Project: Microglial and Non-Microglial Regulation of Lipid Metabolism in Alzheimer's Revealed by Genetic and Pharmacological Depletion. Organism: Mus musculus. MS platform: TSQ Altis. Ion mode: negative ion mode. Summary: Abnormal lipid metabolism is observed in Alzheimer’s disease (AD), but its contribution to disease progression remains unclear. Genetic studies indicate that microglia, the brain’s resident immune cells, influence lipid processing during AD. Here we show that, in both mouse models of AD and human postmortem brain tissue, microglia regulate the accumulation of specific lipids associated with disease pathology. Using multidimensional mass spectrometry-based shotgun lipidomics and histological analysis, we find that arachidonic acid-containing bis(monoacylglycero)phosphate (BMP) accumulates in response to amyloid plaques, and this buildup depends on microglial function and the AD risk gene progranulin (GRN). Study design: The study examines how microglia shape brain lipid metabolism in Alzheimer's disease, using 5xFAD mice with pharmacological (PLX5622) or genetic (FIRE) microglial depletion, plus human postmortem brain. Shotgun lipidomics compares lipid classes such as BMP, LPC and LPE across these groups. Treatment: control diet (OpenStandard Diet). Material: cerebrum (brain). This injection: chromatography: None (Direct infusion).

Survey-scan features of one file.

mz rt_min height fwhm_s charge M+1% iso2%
733.9 0.78 4.4e4 13 - - -
612.4 0.78 4.0e4 18 - - -
949.0 0.78 3.8e4 8 - - -
667.6 0.78 3.7e4 14 - - -
652.7 0.78 3.6e4 10 - - -
607.1 0.78 3.5e4 6 - - -
902.0 0.78 2.8e4 6 - - -
728.9 0.79 9.4e4 7 - - -
705.4 0.79 5.2e4 5 - - -
804.2 0.79 4.9e4 12 - - -
827.7 0.79 3.6e4 6 - - -
924.0 0.79 3.5e4 11 - - -
697.8 0.79 2.9e4 10 - - -
728.1 0.80 6.5e4 6 - - -
745.1 0.80 5.4e4 7 - - -
617.6 0.80 4.7e4 10 - - -
669.6 0.80 3.4e4 6 - - -
890.9 0.82 4.6e4 6 - - -
681.9 0.82 4.3e4 5 - - -
757.9 0.82 3.5e4 13 - - -
692.6 0.82 3.3e4 16 - - -
916.7 0.82 3.3e4 9 - - -
930.2 0.82 3.3e4 10 - - -
983.3 0.82 2.8e4 2 - - -
960.6 0.82 2.6e4 13 - - -
658.0 0.83 5.3e4 12 - - -
656.9 0.83 4.5e4 24 - - -
667.9 0.83 4.2e4 6 - - -
908.7 0.83 4.1e4 10 - - -
965.8 0.83 3.6e4 6 - - -
958.9 0.83 3.4e4 6 - - -
999.3 0.83 3.4e4 6 - - -
944.7 0.83 3.2e4 10 - - -
707.7 0.83 2.7e4 7 - - -
723.0 0.84 7.5e4 8 - - -
798.2 0.84 6.6e4 14 - - -
701.5 0.84 6.4e4 17 - - -
928.8 0.84 5.3e4 12 - - -
731.2 0.84 5.2e4 21 - - -
761.1 0.84 5.0e4 10 - - -
